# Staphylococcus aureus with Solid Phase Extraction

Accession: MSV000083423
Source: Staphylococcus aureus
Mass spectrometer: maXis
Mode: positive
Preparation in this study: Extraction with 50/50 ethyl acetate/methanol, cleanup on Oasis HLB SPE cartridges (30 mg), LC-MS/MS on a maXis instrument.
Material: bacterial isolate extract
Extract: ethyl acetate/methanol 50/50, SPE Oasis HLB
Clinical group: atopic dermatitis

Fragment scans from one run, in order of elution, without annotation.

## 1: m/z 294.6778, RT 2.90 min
Mz: [293.1332, 270.9842, 266.8521, 264.1494, 263.1503, 244.1723, 235.1488, 203.1308, 117.0738, 116.0678, 95.0645, 86.0908]
i: [13, 23, 19, 9, 87, 21, 31, 15, 39, 100, 23, 20]

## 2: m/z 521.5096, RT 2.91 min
Mz: [505.1762, 453.1951, 451.7501, 450.7942, 433.9187, 414.1408, 409.2953, 409.0655, 408.1852, 399.0725, 393.1605, 360.1885, 310.0887, 302.1430, 301.1337, 277.0854, 270.1356, 263.1303, 261.1209, 245.1276, 245.0997, 241.1458, 236.9567, 235.1163, 233.1254, 217.1416, 213.1573, 211.0898, 210.0275, 191.0878, 171.0614, 169.1280, 166.0649, 158.0946, 121.0826, 98.0588]
i: [21, 21, 19, 20, 19, 22, 20, 30, 21, 29, 20, 23, 27, 20, 22, 24, 24, 25, 100, 67, 51, 31, 31, 29, 53, 19, 34, 28, 29, 23, 22, 33, 26, 29, 33, 30]

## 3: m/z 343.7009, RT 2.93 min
Mz: [342.1771, 312.1605, 310.2013, 301.9316, 297.0230, 269.1113, 230.1546, 229.1510, 216.0802, 214.1270, 183.1491, 169.1520, 169.1064, 169.0553, 155.0871, 127.0883]
i: [14, 20, 15, 13, 18, 24, 65, 76, 10, 91, 27, 10, 100, 16, 29, 36]

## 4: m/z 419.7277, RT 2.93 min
Mz: [409.2185, 399.1995, 372.2112, 366.2196, 365.2116, 365.1435, 355.2157, 338.2251, 337.2218, 298.0300, 272.1542, 266.1781, 257.2064, 252.1341, 251.1629, 250.0533, 246.1304, 245.1358, 245.1197, 231.1093, 230.1114, 230.0752, 226.1406, 217.1360, 215.1425, 213.0831, 204.1374, 197.1242, 195.0722, 184.1524, 183.1425, 183.1078, 166.0623, 159.0790, 155.0835, 128.0899]
i: [5, 7, 4, 3, 4, 4, 4, 5, 10, 4, 4, 3, 4, 4, 5, 4, 4, 3, 4, 15, 100, 5, 4, 12, 5, 6, 4, 4, 4, 4, 6, 4, 5, 4, 4, 4]

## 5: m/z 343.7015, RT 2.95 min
Mz: [334.8840, 311.1840, 310.2068, 294.1473, 278.1502, 274.1590, 236.1321, 230.1561, 229.1537, 226.1312, 225.1201, 215.1273, 214.1283, 197.0984, 186.1330, 183.1485, 169.1092, 162.0652, 157.1031, 155.0805, 120.0779]
i: [3, 7, 2, 3, 6, 3, 3, 22, 100, 2, 3, 3, 28, 4, 9, 4, 7, 2, 5, 3, 3]

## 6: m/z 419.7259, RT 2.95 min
Mz: [400.2017, 399.1992, 376.1592, 366.1753, 365.2183, 349.1915, 343.1057, 338.2224, 337.2191, 303.1541, 286.1096, 263.1534, 252.1360, 245.1272, 245.0922, 240.1662, 240.1442, 234.0922, 231.1410, 231.1142, 230.1109, 218.1370, 217.1319, 217.1000, 213.0832, 212.1041, 196.1083, 195.1109, 185.1609, 184.1526, 183.1432, 183.0772, 173.1160, 155.0794, 116.0680, 86.0919]
i: [3, 6, 3, 3, 15, 2, 3, 3, 19, 3, 2, 2, 9, 11, 2, 8, 3, 2, 2, 6, 100, 4, 15, 2, 15, 4, 2, 2, 2, 3, 9, 3, 2, 6, 3, 2]

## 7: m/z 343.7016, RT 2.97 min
Mz: [312.2026, 311.1770, 294.1516, 278.1518, 230.1563, 229.1532, 217.1314, 214.1300, 197.1022, 186.1237, 169.1074, 157.1037, 155.0802]
i: [2, 3, 3, 8, 13, 100, 4, 30, 4, 4, 8, 4, 2]

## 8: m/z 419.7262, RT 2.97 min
Mz: [399.2018, 371.2059, 366.2195, 365.2188, 337.2187, 252.1345, 245.1265, 240.1729, 232.1158, 231.1118, 230.1118, 218.1332, 217.1307, 213.0866, 183.1451, 173.1287, 155.0805, 133.0581]
i: [7, 2, 5, 17, 10, 4, 12, 6, 3, 11, 100, 4, 6, 7, 6, 3, 5, 3]

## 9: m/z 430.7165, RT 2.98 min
Mz: [423.1959, 405.2333, 384.1926, 365.2097, 360.2162, 359.2072, 348.1861, 337.2187, 335.1366, 332.1506, 306.1291, 295.1318, 294.1732, 291.1513, 274.1459, 267.0979, 258.1135, 256.1471, 251.0837, 245.1248, 243.1306, 230.1135, 218.1364, 217.1329, 216.1218, 215.1333, 213.0856, 211.1474, 195.1086, 185.1053, 173.1223, 166.0829, 159.0669, 127.0421, 120.0777]
i: [20, 11, 18, 13, 19, 53, 10, 19, 21, 16, 16, 11, 12, 12, 11, 9, 12, 10, 15, 74, 11, 85, 20, 100, 97, 10, 11, 13, 10, 14, 13, 12, 24, 19, 20]

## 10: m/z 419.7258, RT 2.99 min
Mz: [399.1964, 365.2129, 353.7012, 342.1771, 337.2189, 268.1686, 258.0181, 257.1256, 252.1311, 245.1282, 244.1402, 240.1723, 231.1132, 230.1127, 217.1303, 214.0898, 213.0852, 183.1478, 155.0780]
i: [3, 15, 2, 2, 11, 3, 2, 2, 7, 8, 2, 3, 12, 100, 5, 3, 9, 12, 3]

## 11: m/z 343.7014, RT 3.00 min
Mz: [329.3022, 319.1211, 312.1717, 311.1700, 310.2044, 284.1829, 282.1149, 280.1813, 278.1619, 275.9985, 231.1544, 230.1563, 229.1526, 224.1369, 217.1283, 214.1208, 200.1037, 197.0831, 192.1037, 136.0718, 133.0255, 120.0792, 115.0868, 99.9840]
i: [4, 10, 17, 8, 18, 11, 9, 12, 16, 4, 18, 18, 100, 12, 9, 21, 14, 12, 10, 12, 13, 16, 17, 13]

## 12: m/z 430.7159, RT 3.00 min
Mz: [415.1588, 414.2180, 406.2104, 373.2261, 359.2010, 325.1873, 291.1454, 286.1752, 264.1336, 252.0908, 250.1280, 246.1271, 245.1284, 243.1329, 239.0809, 231.1081, 230.0973, 217.1287, 216.1168, 213.0747, 184.1063, 165.1032, 111.1169]
i: [14, 11, 19, 16, 29, 12, 9, 13, 12, 11, 13, 11, 38, 15, 11, 13, 15, 100, 10, 21, 17, 21, 15]

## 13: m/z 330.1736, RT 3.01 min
Mz: [326.1785, 324.2399, 317.1722, 316.1621, 316.1283, 299.1677, 299.1362, 298.1518, 288.1694, 280.1178, 270.1571, 266.1465, 245.1236, 229.1181, 229.0838, 227.1232, 227.0999, 217.1328, 207.1584, 199.1051, 183.1151, 169.0958, 141.0999, 120.0789, 118.0825, 116.0701, 102.0461, 76.0365]
i: [12, 14, 11, 95, 9, 18, 17, 35, 12, 12, 26, 18, 55, 40, 14, 33, 50, 27, 6, 16, 37, 100, 15, 18, 91, 15, 16, 21]

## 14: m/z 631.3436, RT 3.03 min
Mz: [631.3399, 628.3950, 596.2703, 584.3755, 534.1988, 527.7703, 513.1899, 512.3106, 502.4453, 460.1664, 435.2121, 409.1833, 399.1423, 352.1619, 331.1988, 330.2047, 312.1889, 301.0908, 284.1414, 270.1065, 239.1665, 230.1084, 212.1353, 212.0771, 211.1430, 211.1066, 207.1088, 205.1151, 199.0859, 185.0808, 183.1474, 183.1194, 174.0823, 171.0755, 129.0889, 116.0735]
i: [100, 11, 8, 8, 11, 10, 9, 10, 12, 15, 9, 9, 8, 8, 36, 31, 14, 9, 15, 12, 13, 11, 9, 10, 23, 7, 7, 8, 9, 8, 28, 11, 10, 11, 12, 12]

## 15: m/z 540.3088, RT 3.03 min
Mz: [538.2991, 538.1205, 537.2997, 498.4906, 444.2415, 422.2291, 409.2381, 392.2380, 389.1766, 365.2162, 337.6904, 335.1640, 332.1360, 329.2233, 316.1881, 309.1589, 308.1962, 294.1824, 272.1687, 267.0325, 266.0970, 230.1095, 229.1382, 228.1312, 216.1406, 215.1374, 211.1450, 201.1412, 200.1364, 195.1164, 183.1365, 183.0978, 181.0949, 180.8907, 169.1288, 155.1189]
i: [6, 5, 6, 4, 5, 4, 4, 4, 4, 5, 4, 4, 4, 5, 22, 5, 9, 5, 4, 4, 4, 7, 6, 53, 12, 100, 8, 16, 56, 4, 5, 4, 5, 4, 4, 5]

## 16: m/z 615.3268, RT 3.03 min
Mz: [615.3242, 579.3292, 577.3002, 556.3403, 555.3082, 446.1983, 387.2329, 367.2393, 349.2223, 342.1896, 342.1011, 341.1795, 340.1523, 328.1491, 326.1999, 317.1130, 278.1514, 266.1275, 263.1449, 252.1396, 249.1004, 248.1315, 244.1280, 244.0973, 243.0900, 235.1267, 230.1141, 226.1201, 207.0988, 201.1166, 183.1418, 174.1319, 173.1246, 150.0547, 147.0724, 130.0501]
i: [36, 17, 29, 19, 33, 21, 21, 25, 19, 36, 24, 100, 49, 20, 23, 20, 28, 30, 19, 30, 21, 33, 57, 25, 16, 22, 16, 55, 32, 24, 35, 17, 98, 25, 18, 17]

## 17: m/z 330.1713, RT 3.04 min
Mz: [318.1704, 316.1628, 299.1621, 298.1506, 271.1668, 271.1500, 270.1720, 270.1422, 245.1271, 229.1137, 229.0013, 228.0862, 227.0983, 227.0683, 225.1261, 217.1309, 211.1221, 199.1011, 183.1103, 169.9542, 169.0929, 167.0831, 120.0763, 119.9923, 119.0900, 118.0837, 102.0511]
i: [6, 18, 6, 27, 7, 6, 9, 14, 16, 16, 4, 9, 14, 7, 8, 15, 3, 9, 8, 3, 10, 12, 16, 5, 15, 100, 31]

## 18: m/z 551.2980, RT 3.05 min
Mz: [551.2970, 531.2854, 514.0714, 509.1027, 491.2602, 489.2089, 474.1658, 468.1649, 466.2182, 440.2062, 438.2392, 437.7382, 433.2180, 380.1671, 376.1607, 355.1641, 350.1779, 349.1201, 336.1651, 327.2245, 327.1390, 326.2040, 319.9298, 316.1910, 316.1595, 299.9284, 290.9347, 250.1149, 229.1511, 228.1347, 222.1268, 215.1416, 200.1378, 177.0824, 126.0490, 115.9556]
i: [8, 12, 6, 7, 8, 6, 7, 6, 6, 7, 7, 23, 9, 11, 6, 6, 7, 8, 7, 11, 7, 26, 7, 8, 6, 7, 6, 28, 18, 59, 11, 20, 100, 7, 11, 11]

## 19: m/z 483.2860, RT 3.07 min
Mz: [483.2920, 481.2664, 463.2752, 450.2671, 448.2677, 447.2510, 433.1157, 428.2249, 421.3063, 410.0824, 388.1680, 381.2409, 365.2232, 363.1794, 316.1850, 313.1633, 308.1919, 303.1650, 296.2034, 246.1361, 243.1507, 235.1080, 217.1100, 216.1581, 216.1342, 215.1357, 211.1355, 211.0013, 195.0792, 183.1537, 171.0603, 169.1273, 167.0827, 165.0687, 126.0551, 93.0692]
i: [7, 7, 6, 5, 9, 8, 4, 10, 7, 6, 4, 9, 7, 3, 9, 12, 15, 5, 6, 6, 11, 10, 7, 11, 9, 100, 7, 5, 9, 13, 8, 7, 9, 8, 18, 10]

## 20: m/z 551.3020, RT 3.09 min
Mz: [545.2637, 537.2977, 535.2802, 468.4145, 441.4734, 441.2596, 438.2459, 424.1980, 413.2113, 366.6857, 364.1692, 327.2024, 326.2065, 314.1279, 302.1605, 294.1847, 250.9075, 250.1473, 250.1095, 243.0882, 230.1238, 229.1584, 228.1335, 224.1351, 222.1259, 221.1501, 215.1389, 208.1057, 200.1376, 183.1071, 167.1104, 159.8340, 155.1118, 133.9666, 98.0635, 88.0413]
i: [13, 14, 12, 14, 19, 12, 18, 13, 13, 14, 13, 13, 100, 13, 15, 28, 13, 13, 41, 12, 20, 41, 50, 14, 14, 22, 95, 14, 74, 19, 13, 12, 14, 14, 16, 13]

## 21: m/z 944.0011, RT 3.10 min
Mz: [943.9985, 942.3447, 884.4868, 819.4409, 789.9642, 765.3680, 756.0576, 725.3560, 700.3818, 686.3651, 677.9895, 665.3217, 644.0145, 624.1493, 613.2397, 609.2541, 596.2483, 583.1564, 581.9535, 577.3204, 574.2046, 573.5121, 567.2078, 566.9056, 545.2051, 539.9587, 514.1550, 496.2665, 474.2566, 411.2039, 364.1677, 321.2471, 267.1169, 260.2051, 248.1193, 183.1274]
i: [100, 5, 5, 10, 6, 5, 5, 5, 7, 6, 8, 6, 6, 5, 7, 5, 6, 5, 6, 13, 4, 4, 8, 10, 6, 5, 9, 9, 4, 9, 8, 10, 9, 6, 5, 8]

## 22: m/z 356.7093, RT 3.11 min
Mz: [355.0685, 346.1761, 337.1910, 334.0793, 321.2104, 317.0772, 300.1750, 292.1586, 288.1556, 277.1301, 275.1467, 258.1613, 257.1219, 255.0464, 245.1540, 240.1707, 240.1410, 238.0771, 230.1529, 229.1519, 223.1128, 218.0892, 217.1309, 215.1102, 205.1384, 202.1010, 198.1209, 197.1031, 197.0770, 195.1161, 183.1181, 181.1057, 158.9627, 143.0844, 132.1168, 120.0792]
i: [3, 3, 4, 3, 5, 4, 6, 2, 3, 5, 5, 3, 3, 5, 4, 3, 22, 5, 8, 100, 3, 3, 2, 3, 5, 8, 3, 9, 3, 5, 3, 4, 4, 5, 3, 3]

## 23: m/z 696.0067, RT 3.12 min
Mz: [694.2486, 685.3606, 647.2741, 575.2776, 573.3196, 436.2229, 432.2162, 431.2240, 429.2220, 428.2116, 414.1718, 396.2275, 393.1820, 377.2217, 367.2354, 349.1624, 339.2036, 332.1693, 331.6716, 331.1595, 323.1676, 314.1363, 296.1587, 285.0988, 278.1449, 252.1381, 244.1490, 235.1168, 226.1142, 224.1389, 221.1038, 217.0818, 195.1096, 195.0883, 192.0899, 104.0534]
i: [11, 13, 9, 15, 11, 10, 10, 11, 20, 100, 13, 15, 9, 9, 21, 16, 10, 12, 12, 63, 50, 28, 19, 28, 11, 11, 9, 27, 21, 10, 12, 10, 16, 10, 11, 10]

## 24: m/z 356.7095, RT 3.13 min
Mz: [355.1243, 337.0925, 325.1479, 300.1747, 279.2633, 278.1545, 277.1288, 269.1510, 240.1395, 230.1540, 229.1523, 228.1407, 227.1774, 223.1204, 222.1212, 217.1157, 214.1388, 203.1117, 202.0992, 199.1138, 197.0977, 183.1541, 183.1221, 181.0896, 177.1044, 176.0664, 153.1100, 152.0698, 147.0656, 140.1161, 121.0825, 115.0369]
i: [3, 4, 6, 4, 3, 2, 3, 2, 19, 15, 100, 2, 3, 7, 3, 3, 3, 5, 2, 4, 2, 3, 6, 2, 2, 3, 4, 4, 3, 3, 3, 4]

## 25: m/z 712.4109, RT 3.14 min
Mz: [712.4135, 704.8569, 644.0151, 609.2371, 599.3053, 562.7999, 555.3235, 542.2798, 497.1932, 496.6882, 484.2360, 464.1572, 449.2312, 440.2444, 421.2301, 395.2181, 350.1765, 344.1046, 328.1640, 320.1693, 312.1910, 308.1768, 300.1454, 293.1713, 292.1851, 229.1557, 226.1192, 223.1162, 219.0900, 217.1313, 213.1249, 197.1008, 195.1231, 183.1224, 180.0761, 159.1105]
i: [100, 5, 5, 5, 9, 5, 5, 5, 5, 6, 6, 6, 6, 13, 5, 5, 5, 5, 5, 5, 9, 5, 5, 5, 7, 17, 6, 5, 7, 6, 6, 7, 10, 13, 5, 5]

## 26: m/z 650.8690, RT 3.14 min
Mz: [649.3387, 649.2717, 581.3309, 495.2473, 468.2377, 430.2133, 429.2130, 428.2062, 427.2795, 393.1880, 377.2169, 369.2358, 363.1728, 353.1828, 345.1355, 342.2060, 329.1856, 328.1286, 324.1646, 323.1709, 317.1719, 295.1888, 294.0802, 292.1683, 266.1196, 256.1586, 243.1372, 235.1206, 234.1110, 231.1109, 231.0724, 230.1138, 228.1187, 226.1188, 213.0895, 181.1288]
i: [21, 15, 14, 7, 19, 7, 16, 17, 8, 8, 9, 7, 12, 11, 9, 7, 8, 7, 9, 10, 8, 8, 10, 16, 13, 7, 14, 15, 8, 11, 8, 100, 7, 20, 20, 8]

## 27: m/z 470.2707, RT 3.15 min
Mz: [470.2701, 446.2334, 440.2825, 410.2678, 393.1968, 386.1985, 383.2514, 377.2418, 376.2277, 373.1688, 360.1906, 358.2080, 336.2037, 333.0058, 300.1396, 284.1380, 279.1668, 275.1297, 263.1339, 257.1242, 245.1245, 245.0456, 243.1536, 237.1429, 233.7589, 231.1455, 229.1522, 229.1122, 217.1322, 195.1054, 194.1109, 172.1097, 155.0747, 136.0760, 126.0550, 120.0798]
i: [11, 6, 7, 6, 10, 7, 6, 6, 69, 8, 26, 7, 7, 7, 6, 6, 70, 7, 5, 10, 84, 6, 8, 6, 13, 8, 100, 8, 87, 25, 7, 8, 7, 9, 15, 38]

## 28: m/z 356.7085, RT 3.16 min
Mz: [355.1488, 354.9817, 338.1300, 337.1940, 309.1209, 287.0569, 279.1812, 269.1608, 266.0578, 263.8626, 262.9327, 240.1525, 239.1650, 231.1176, 230.1536, 229.1544, 225.1475, 213.0407, 197.1011, 183.1211, 181.0914, 167.1392, 115.0371, 86.0908]
i: [8, 10, 16, 15, 13, 10, 9, 8, 8, 5, 6, 28, 12, 12, 15, 100, 6, 11, 8, 9, 7, 11, 7, 9]

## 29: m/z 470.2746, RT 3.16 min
Mz: [467.2670, 427.2740, 410.2552, 396.0118, 394.1857, 387.2611, 376.2259, 376.1238, 360.1959, 342.1812, 318.1128, 314.1599, 294.1565, 291.0972, 285.1548, 279.1645, 263.1358, 263.0942, 261.1573, 245.1246, 245.0964, 230.1515, 229.1505, 229.1080, 226.1565, 226.1218, 217.1307, 208.0062, 201.1215, 195.1056, 183.1510, 174.0232, 126.0523, 104.0512, 98.0373, 86.0926]
i: [23, 19, 34, 26, 19, 21, 74, 22, 72, 41, 35, 30, 29, 23, 23, 97, 58, 21, 16, 100, 44, 24, 100, 31, 38, 24, 56, 20, 17, 25, 23, 17, 25, 25, 31, 31]

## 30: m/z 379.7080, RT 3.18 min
Mz: [374.1808, 357.2328, 356.8725, 353.2316, 326.1680, 321.2418, 321.1672, 301.0593, 295.1651, 286.1493, 268.1664, 251.1438, 247.1231, 245.1278, 245.0826, 244.0886, 237.1064, 236.9661, 229.1490, 229.1159, 227.0989, 218.1355, 217.1301, 209.0919, 199.1151, 187.0065, 171.1136, 169.1257, 163.9583, 156.0996, 144.1192, 143.1197, 118.0830, 115.0704, 106.0518, 102.0538]
i: [18, 21, 17, 12, 44, 13, 23, 15, 15, 14, 32, 14, 46, 53, 23, 12, 14, 21, 16, 17, 21, 16, 91, 16, 44, 12, 18, 13, 13, 16, 13, 17, 100, 20, 12, 89]

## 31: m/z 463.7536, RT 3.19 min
Mz: [448.2555, 428.2839, 425.3121, 401.1106, 377.8484, 375.2342, 359.2117, 344.1839, 342.1826, 336.0582, 314.1855, 309.0962, 298.8987, 252.1404, 248.1779, 246.1158, 245.1130, 236.1438, 226.1196, 201.0754, 199.1009, 197.1316, 120.0815, 86.0953]
i: [7, 7, 9, 8, 4, 9, 9, 14, 9, 12, 11, 10, 7, 14, 9, 19, 100, 13, 12, 12, 8, 4, 21, 17]

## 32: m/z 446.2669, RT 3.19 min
Mz: [432.1679, 425.2403, 420.2508, 418.2217, 397.9978, 393.2422, 392.1751, 360.0437, 341.1325, 340.1639, 340.1437, 339.1637, 327.2061, 326.2065, 315.1893, 312.1709, 311.1773, 309.1419, 305.0901, 293.1868, 276.1603, 254.1517, 244.1512, 243.0949, 230.1624, 230.1144, 229.1512, 228.1803, 227.1569, 197.1116, 183.1479, 167.1005, 159.0946, 132.0690, 126.0918, 93.0693]
i: [10, 11, 16, 10, 11, 17, 12, 13, 16, 11, 16, 12, 16, 100, 16, 27, 14, 11, 12, 16, 12, 10, 19, 14, 16, 14, 80, 10, 15, 16, 25, 18, 21, 11, 19, 17]

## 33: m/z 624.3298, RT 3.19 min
Mz: [624.3358, 622.3267, 622.0289, 621.9656, 621.9083, 558.0398, 540.0037, 508.2643, 507.2575, 479.2631, 477.9944, 475.9869, 393.9639, 362.1739, 361.1903, 360.1887, 349.9623, 331.9529, 290.9234, 288.9243, 287.9442, 269.9362, 267.9374, 264.1439, 263.1373, 262.1245, 261.1247, 246.9205, 246.1294, 245.1275, 244.1252, 235.1458, 233.1262, 218.1424, 217.1306, 136.0744]
i: [4, 49, 100, 9, 3, 3, 8, 6, 16, 3, 3, 3, 5, 3, 15, 74, 3, 3, 3, 3, 5, 4, 3, 5, 34, 3, 4, 3, 7, 35, 3, 7, 3, 3, 38, 7]

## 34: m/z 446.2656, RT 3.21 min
Mz: [440.2547, 438.1628, 436.2297, 435.2276, 425.2399, 417.2097, 408.2586, 389.7193, 384.2498, 357.2178, 356.1897, 355.1635, 340.2382, 340.1250, 327.2097, 326.2032, 322.1922, 312.1641, 311.1858, 305.1165, 304.1978, 301.1985, 295.1497, 294.1782, 256.1362, 245.1827, 229.1541, 221.0585, 199.1165, 183.1519, 166.0854, 129.0637, 115.0883]
i: [10, 8, 19, 22, 8, 13, 4, 18, 11, 9, 18, 12, 16, 12, 28, 100, 4, 18, 13, 14, 13, 11, 16, 14, 20, 14, 37, 11, 12, 20, 15, 17, 14]

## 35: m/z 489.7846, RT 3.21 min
Mz: [454.2299, 453.2936, 453.2555, 438.2116, 436.2054, 426.2695, 425.2517, 408.2271, 389.7181, 377.1906, 357.1812, 341.1598, 340.1578, 339.2013, 328.2075, 327.2109, 327.1560, 326.2101, 325.1716, 269.0811, 253.0606, 243.1188, 229.1521, 226.1186, 226.0829, 202.1188, 201.1175, 201.0986, 200.1526, 198.1238, 198.0714, 173.1268, 159.1132, 156.0820, 115.0830, 99.0920]
i: [11, 6, 18, 9, 7, 6, 9, 6, 13, 8, 7, 6, 27, 6, 14, 68, 7, 82, 5, 5, 6, 14, 100, 13, 7, 11, 11, 6, 9, 18, 9, 39, 10, 7, 12, 7]

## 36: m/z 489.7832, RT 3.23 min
Mz: [453.4373, 453.2442, 453.2018, 437.2173, 425.2628, 425.2381, 408.2189, 376.0681, 341.1699, 340.1671, 327.8569, 327.2049, 326.2071, 326.1497, 324.1805, 312.1641, 298.1713, 295.1751, 271.6997, 269.1724, 262.1126, 243.1041, 230.1544, 229.1530, 226.1163, 216.1079, 213.1211, 202.1243, 201.1206, 198.1216, 197.0955, 173.1243, 128.1020, 116.0697, 115.0837, 112.1095]
i: [4, 18, 4, 5, 6, 6, 6, 4, 5, 18, 4, 21, 100, 9, 5, 7, 5, 4, 4, 4, 4, 4, 8, 66, 23, 4, 6, 4, 18, 10, 5, 22, 4, 4, 4, 4]

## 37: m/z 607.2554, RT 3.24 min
Mz: [607.2549, 605.3445, 604.3382, 574.2667, 568.3160, 555.3243, 526.0159, 507.0949, 489.2774, 489.1122, 453.2607, 448.3132, 445.2762, 375.1771, 358.1722, 346.1813, 330.1784, 326.2054, 323.1020, 310.2109, 310.1315, 299.1252, 279.1387, 245.1222, 244.1246, 243.1345, 230.1611, 229.1633, 214.1269, 211.1383, 209.1375, 200.1320, 183.1462, 165.0783, 120.0816, 110.0712]
i: [100, 17, 23, 13, 11, 15, 12, 11, 18, 12, 17, 10, 11, 11, 17, 16, 11, 19, 12, 11, 10, 13, 23, 10, 13, 10, 15, 30, 12, 19, 12, 19, 30, 16, 15, 15]

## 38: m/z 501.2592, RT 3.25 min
Mz: [475.2360, 474.1889, 447.2182, 436.2197, 415.2030, 399.1967, 374.2031, 365.2093, 348.1769, 340.1574, 338.2238, 337.2211, 331.1490, 327.2082, 326.2002, 269.1605, 261.1286, 252.1288, 245.1224, 243.1107, 233.1237, 231.1126, 230.1121, 226.1149, 224.1349, 215.1372, 213.0832, 204.1326, 201.1219, 195.0839, 183.1497, 174.1318, 173.1280, 155.0812, 116.0681, 86.0965]
i: [2, 2, 3, 3, 2, 3, 3, 3, 3, 2, 3, 8, 3, 2, 4, 2, 3, 4, 3, 2, 4, 14, 100, 4, 2, 15, 5, 2, 13, 2, 3, 3, 14, 3, 3, 4]

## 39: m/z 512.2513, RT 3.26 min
Mz: [460.1774, 448.1870, 432.2266, 402.1738, 396.1159, 380.1947, 359.1930, 344.1989, 326.2071, 306.0491, 292.1032, 266.1245, 244.1150, 230.1103, 228.1686, 227.1374, 226.1131, 218.1311, 217.1326, 217.0912, 216.1321, 212.1409, 201.1213, 198.0854, 194.1268, 193.0771, 181.0923, 173.1286, 167.1062, 167.0138, 166.0801, 155.0732, 136.0754, 116.0595, 104.0476, 104.0082]
i: [14, 16, 22, 22, 13, 14, 22, 13, 21, 16, 12, 15, 16, 21, 18, 17, 12, 13, 16, 13, 14, 13, 34, 16, 18, 13, 13, 100, 16, 15, 27, 22, 14, 17, 23, 13]

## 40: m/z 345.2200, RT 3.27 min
Mz: [330.2025, 253.1475, 252.1527, 251.1471, 230.1554, 229.1525, 224.1572, 223.1530, 218.1276, 183.1470, 178.1340, 166.0597, 138.0659, 110.0703, 93.0453]
i: [2, 2, 5, 40, 16, 100, 3, 19, 2, 2, 6, 3, 2, 19, 3]
